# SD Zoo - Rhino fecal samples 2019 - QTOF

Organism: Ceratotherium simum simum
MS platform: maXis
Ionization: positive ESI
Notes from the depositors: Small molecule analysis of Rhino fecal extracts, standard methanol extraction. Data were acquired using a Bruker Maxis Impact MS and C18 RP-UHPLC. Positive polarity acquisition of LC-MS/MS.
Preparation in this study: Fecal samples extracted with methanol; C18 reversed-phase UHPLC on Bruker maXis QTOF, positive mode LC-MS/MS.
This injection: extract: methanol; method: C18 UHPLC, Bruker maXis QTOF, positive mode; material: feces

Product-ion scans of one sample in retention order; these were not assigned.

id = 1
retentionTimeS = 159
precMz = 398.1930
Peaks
352.1873(999)
398.1920(699)
334.1733(416)
353.1913(333)
316.1665(312)
110.0712(92)
335.1691(84)
317.1618(80)
318.1657(67)
354.2013(57)
307.1635(48)
337.1679(48)
336.1893(42)
204.0789(41)

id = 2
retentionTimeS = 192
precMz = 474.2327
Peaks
260.1129(999)
216.1220(207)
159.0635(141)
261.1151(97)
474.2352(97)
123.1158(76)
84.0822(72)
145.1004(65)
203.0562(64)
472.2401(60)
309.0738(55)
99.0474(54)
258.1768(51)
471.2636(51)
307.1071(49)
286.1266(48)
144.1038(47)
147.0447(46)
136.0610(46)
318.1451(46)
220.0810(45)
193.0186(45)
169.0935(44)
233.0433(44)
202.1057(44)
472.2807(44)
138.0898(41)
217.1180(41)

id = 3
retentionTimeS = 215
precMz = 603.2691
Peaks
415.1635(999)
263.0803(563)
245.0703(380)
227.0591(244)
416.1673(194)
264.0845(62)
433.1764(53)

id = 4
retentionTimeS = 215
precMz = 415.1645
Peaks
245.0693(999)
263.0805(731)
227.0583(689)
209.0480(238)
246.0721(114)
413.2499(57)
415.1690(54)
264.0815(52)
189.0410(52)
171.0330(45)
153.0233(43)
210.0549(42)

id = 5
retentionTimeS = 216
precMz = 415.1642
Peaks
245.0700(999)
263.0804(821)
227.0584(611)
209.0491(350)
228.0628(129)
415.1598(109)
246.0723(96)
265.0808(81)
171.0332(81)
264.0835(79)
343.0869(69)
413.2473(66)
412.2318(61)
153.0895(60)
152.0738(52)
269.1237(51)
149.0952(51)
283.0860(48)
341.0803(47)
135.0821(42)
153.0208(41)
236.1155(41)

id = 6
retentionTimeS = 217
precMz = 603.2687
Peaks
415.1649(999)
263.0792(813)
245.0697(499)
227.0607(285)
416.1701(248)
433.1787(109)
249.0879(93)
417.1590(93)
419.1583(92)
124.0764(89)
402.1805(71)
387.0765(59)
228.0612(55)
315.1017(55)
264.0891(52)
281.0945(51)
255.1189(50)
275.1322(50)
347.1699(50)
147.0428(49)
215.1323(48)
353.1020(47)
499.9032(46)
601.3221(46)
295.0956(43)
334.0630(42)
219.0650(41)
156.0754(41)

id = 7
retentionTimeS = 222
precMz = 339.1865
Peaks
164.0705(999)
136.0747(283)
182.0816(183)
165.0724(119)
322.1987(89)
124.0743(68)
165.0515(61)
164.0393(56)
304.1918(49)
123.0804(48)
122.0576(46)
135.0785(41)
183.0841(41)
203.1075(41)
149.0609(41)
107.0861(40)

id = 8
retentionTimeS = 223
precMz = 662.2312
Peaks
295.0967(999)
267.1019(223)
296.0999(194)
313.1074(104)
268.1053(42)

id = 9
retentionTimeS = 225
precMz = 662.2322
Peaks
295.0966(999)
267.1021(222)
296.1001(203)
313.1080(114)
268.1048(42)

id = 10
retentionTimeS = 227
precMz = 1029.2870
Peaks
699.1722(999)
387.0752(979)
700.1750(449)
388.0807(189)
369.0645(186)
701.1875(129)
370.0631(115)
375.0823(102)
353.0970(88)
365.0756(61)
389.0829(54)
702.1693(51)
390.0811(47)
367.2047(45)
343.0852(44)
612.1701(43)

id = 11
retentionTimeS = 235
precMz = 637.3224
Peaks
344.1732(999)
637.3245(367)
343.1663(352)
345.1769(267)
469.2572(178)
512.2398(100)
333.0628(87)
369.2246(64)
470.2609(63)
287.1396(62)
305.1498(59)
325.1963(47)
367.2118(45)
383.1779(40)

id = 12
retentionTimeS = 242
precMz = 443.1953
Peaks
277.0964(999)
259.0867(872)
241.0753(495)
160.0965(360)
302.1962(224)
260.0889(174)
278.0995(167)
372.2375(139)
223.0627(131)
188.1280(112)
443.1948(109)
142.0846(87)
295.1060(80)
242.0763(78)
266.1747(77)
177.0537(75)
441.2469(62)
203.0621(58)
145.0248(57)
258.1726(53)
195.1400(49)
185.0501(49)
149.0940(46)
235.1334(46)
100.0743(44)
441.2082(44)
168.1031(41)
426.2829(41)

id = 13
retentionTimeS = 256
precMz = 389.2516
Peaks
389.2497(999)
123.1192(63)
121.1001(46)
79.0545(43)
202.1650(43)
135.1179(41)
269.1807(41)

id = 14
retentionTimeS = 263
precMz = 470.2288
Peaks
345.1447(999)
346.1525(233)
343.1273(198)
289.1505(143)
288.1421(112)
344.1318(104)
237.1070(102)
241.0828(94)
468.3376(93)
267.1135(90)
347.1562(90)
247.0910(88)
149.0581(84)
137.0594(77)
175.1148(71)
84.0823(71)
255.1210(67)
325.1186(67)
450.2503(67)
295.1531(67)
125.0923(66)
173.0982(66)
211.1459(66)
81.0705(65)
317.1453(65)
166.0878(63)
467.2693(63)
123.0429(60)

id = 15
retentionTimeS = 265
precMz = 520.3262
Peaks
520.3262(999)
518.3169(182)
517.2895(168)
307.1464(111)
420.2713(106)
487.1363(102)
247.1700(80)
500.2700(76)
304.1896(67)
124.0842(67)
307.0745(65)
142.0762(64)
273.1014(64)
105.0687(62)
143.0907(60)
402.2590(60)
439.3062(59)
351.1340(58)
309.1288(55)
190.1298(55)
499.3025(55)

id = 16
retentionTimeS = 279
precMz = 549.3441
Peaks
300.1831(999)
299.1768(504)
549.3433(411)
425.2666(272)
301.1842(190)
424.2593(162)
426.2728(68)

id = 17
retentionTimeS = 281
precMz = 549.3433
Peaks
300.1837(999)
299.1781(579)
549.3450(434)
301.1875(310)
425.2638(277)
426.2754(269)
424.2579(194)
547.3311(148)
547.2914(90)
302.1880(56)
501.3330(48)
427.2773(48)
529.3026(48)
400.2450(45)
305.1216(44)
483.3244(43)
253.1437(42)

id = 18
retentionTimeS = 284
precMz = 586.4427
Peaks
586.4434(999)
508.4099(350)
526.4166(268)
509.4110(154)
142.1190(133)
244.2408(89)
270.2190(85)
227.2133(78)
527.4321(57)
431.1798(48)
95.0853(46)
584.3359(46)
137.0558(45)
293.2110(45)
250.1680(44)
331.0892(43)
271.1211(40)
287.2545(39)
109.0639(39)
321.1308(38)
583.3393(37)
124.0758(37)
268.1544(37)
297.1614(37)
195.0656(36)
123.0428(35)
311.1512(35)
417.1498(35)

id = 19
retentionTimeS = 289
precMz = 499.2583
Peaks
305.1270(999)
287.1176(710)
269.1066(401)
499.2619(134)
323.1411(103)
386.2723(95)
270.1118(69)
288.1227(67)
251.0943(60)
306.1312(59)
404.2836(57)
267.1189(43)
213.0823(42)
195.0692(41)

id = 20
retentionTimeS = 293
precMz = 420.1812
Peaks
146.0607(999)
147.0630(132)
186.0549(130)
119.0496(121)
159.1152(67)
149.1274(60)
124.0381(59)
123.0801(58)
418.2664(55)
417.2279(51)
93.0697(50)
288.1295(49)
209.1271(49)
127.0523(43)
239.1438(43)

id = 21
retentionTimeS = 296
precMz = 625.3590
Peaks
622.0286(999)
623.0312(206)
540.0056(139)
477.9901(48)
558.0159(41)

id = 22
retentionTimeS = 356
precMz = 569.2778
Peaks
569.2775(999)
567.2609(148)
488.2731(73)
209.0755(68)
256.1330(68)
299.2550(57)
267.1158(47)
219.1401(45)
123.0414(42)
139.0697(41)
237.1099(40)
273.1610(39)
179.0354(39)
251.0928(37)
507.2586(37)
197.0793(36)
281.1335(36)

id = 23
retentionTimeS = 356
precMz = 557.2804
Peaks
557.2752(999)
313.1563(558)
241.1340(418)
269.1291(367)
529.2839(153)
299.2604(149)
434.2082(114)
242.1362(97)
137.0571(92)
530.2924(82)
539.2635(81)
237.1077(79)
123.0439(77)
271.1400(75)
174.0900(73)
484.2451(71)
537.2603(66)
555.3107(65)
223.0948(63)
275.1370(60)
289.1497(60)
555.2543(59)
209.0785(56)
341.1648(56)
540.2514(52)
251.1256(50)
367.1749(48)
433.1972(47)

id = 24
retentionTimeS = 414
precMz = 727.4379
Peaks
727.4362(999)
133.0862(69)
89.0603(62)
683.3987(60)
725.4359(50)
124.0802(47)
247.2024(40)
123.0412(38)
165.0920(37)
177.1170(35)
277.1479(34)
724.9419(32)
295.1068(31)
251.1244(30)
496.2825(29)
691.3622(29)
155.0998(28)
725.5317(27)
239.0897(26)
451.2397(26)
248.2122(26)
291.2297(25)
295.1500(24)

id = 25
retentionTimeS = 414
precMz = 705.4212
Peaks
705.4208(999)
133.0863(40)
147.0808(37)
89.0610(34)
291.2314(33)
177.1132(21)
661.3913(21)
149.0909(21)
661.8962(20)
181.0875(19)
247.2080(19)
702.3991(19)
123.0400(18)
311.1430(17)
237.1075(17)
124.0808(16)
411.2160(16)
702.9139(16)
87.0466(15)
253.0711(15)
166.0925(15)
178.1154(15)
319.2210(15)
157.1002(14)
146.0953(14)

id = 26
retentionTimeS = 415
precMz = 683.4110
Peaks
683.4084(999)
247.2037(39)
133.0858(37)
681.3868(22)
89.0578(22)
127.1501(21)
73.0294(20)
237.1116(18)
681.4786(16)
551.2997(16)
680.4849(15)
121.0649(15)
639.8865(15)
123.1208(15)
369.1925(15)
166.0903(14)
341.1559(14)
107.0862(14)
681.3336(13)

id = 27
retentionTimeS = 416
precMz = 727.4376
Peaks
727.4369(999)
247.2052(60)
133.0875(50)
89.0596(43)
661.3914(41)
121.0639(32)
724.4244(30)
177.1108(30)
407.2168(30)
181.0820(28)
218.1302(28)
177.0893(28)
451.2408(26)
683.4133(26)
369.1468(24)
683.9065(24)
237.1115(24)
662.3946(24)
166.0912(23)
724.5020(22)

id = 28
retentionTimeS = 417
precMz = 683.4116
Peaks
683.4084(999)
89.0613(41)
681.3798(28)
247.2039(25)
177.1142(24)
291.2343(24)
253.1060(23)
197.0743(20)
165.0536(20)
133.0812(19)
221.1144(19)
617.8681(19)
639.8824(19)
121.0662(18)
681.4927(18)

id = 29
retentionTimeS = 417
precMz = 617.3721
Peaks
617.3683(999)
540.0048(365)
558.0176(139)
455.9947(120)
477.9876(116)
393.9708(109)
319.2276(74)
413.9792(72)
475.9940(59)
133.0854(55)
415.9754(53)
457.9867(49)
351.9620(41)
615.4315(39)
197.0786(35)
614.3609(34)
331.9534(33)
373.9620(31)
102.0670(31)
209.0765(30)
615.3578(28)
311.9461(26)
289.9406(26)
195.1021(25)
285.9537(23)
615.3237(23)
457.3222(23)
615.2708(23)

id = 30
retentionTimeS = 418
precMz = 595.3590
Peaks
595.3566(999)
593.3224(46)
207.0981(43)
237.1101(42)
295.1476(36)
335.1844(35)
267.1564(32)
593.3756(31)
183.0981(31)
189.0495(31)
247.2062(30)
144.0745(30)
293.1259(30)
592.3414(29)
235.1314(28)
89.0607(26)
299.1128(26)
291.1661(26)
121.0651(26)
349.1647(26)
